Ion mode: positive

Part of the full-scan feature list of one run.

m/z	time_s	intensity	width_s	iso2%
706.014	682	4.4e5	16	23
200.067	682	2.1e5	16	-
157.061	682	2.1e5	16	-
135.042	682	1.0e5	18	-
620.198	682	8.6e4	21	-
89.043	682	5.5e4	18	-
237.196	682	4.7e4	385	-
193.143	682	4.6e4	111	-
473.264	682	4.2e4	33	-
157.097	682	4.0e4	12	-
178.048	684	3.3e5	16	-
744.082	684	3.0e5	15	-
434.105	684	2.3e5	15	-
993.705	684	2.2e5	28	-
828.923	684	1.1e5	25	-
551.107	684	8.2e4	10	-
261.037	684	6.7e4	15	-
243.026	684	6.4e4	10	-
907.824	684	5.3e4	7	-
333.058	684	5.2e4	18	-
163.075	684	4.4e4	46	-
392.969	684	4.4e4	30	-
826.425	684	4.4e4	9	-
177.043	685	3.3e5	15	-
993.505	685	2.9e5	28	-
243.144	685	1.8e5	16	-
175.072	685	1.3e5	16	-
176.987	685	1.3e5	13	-
134.003	685	9.5e4	13	-
458.022	685	9.4e4	27	-
907.371	685	9.3e4	9	-
177.115	685	7.4e4	12	-
397.057	685	7.3e4	12	-
200.030	685	6.3e4	22	-
111.055	685	6.2e4	101	-
462.978	685	5.9e4	33	-
473.040	685	5.5e4	12	-
134.039	687	1.9e5	18	-
240.059	687	1.8e5	18	-
375.063	687	1.2e5	13	-
831.755	687	1.1e5	16	-
649.176	687	4.8e4	7	-
255.027	687	4.6e4	15	-
184.065	687	4.2e4	9	-
362.119	688	3.9e5	15	-
156.027	688	2.7e5	21	-
993.906	688	2.3e5	28	-
828.756	688	2.2e5	21	-
994.106	688	1.8e5	12	-
993.104	688	1.4e5	16	-
484.276	688	1.4e5	16	-
203.150	688	1.1e5	19	-
221.014	688	7.5e4	16	-
710.506	690	3.8e5	28	-
621.443	690	3.8e5	25	-
621.192	690	2.8e5	16	-
827.754	690	2.5e5	21	-
993.305	690	2.4e5	25	-
375.114	690	2.2e5	16	-
830.842	690	2.1e5	19	-
996.306	690	1.0e5	12	-
365.068	690	9.4e4	21	-
768.005	690	7.1e4	16	-
78.896	690	7.0e4	19	-
78.880	690	5.6e4	10	-
415.182	690	5.5e4	18	-
78.865	690	5.4e4	22	-
397.045	690	4.9e4	13	-
721.505	690	4.7e4	50	-
621.317	691	3.8e5	16	-
621.568	691	2.7e5	16	-
470.080	691	2.4e5	15	-
404.025	691	2.0e5	16	-
429.036	691	1.4e5	19	-
290.145	691	9.0e4	15	-
335.057	691	8.2e4	25	-
621.944	691	5.2e4	16	-
480.989	691	4.4e4	27	-
262.139	691	4.3e4	18	-
343.053	693	2.0e5	16	-
710.649	693	1.9e5	28	-
363.150	693	1.6e5	15	-
287.087	693	1.1e5	10	-
905.734	693	1.1e5	6	-
621.067	693	1.1e5	24	-
172.116	693	1.0e5	58	-
360.113	693	8.0e4	13	-
205.082	693	7.3e4	18	-
623.568	693	6.2e4	20	-
176.990	693	6.1e4	6	-
503.123	693	4.5e4	12	-
350.155	694	1.8e5	13	-
84.044	694	1.5e5	16	-
631.169	694	1.1e5	9	-
158.045	694	5.5e4	10	-
414.950	694	5.3e4	26	-
426.007	694	4.4e4	18	-
627.948	694	4.2e4	21	-
408.106	696	5.8e4	20	-
829.254	696	5.0e4	6	-
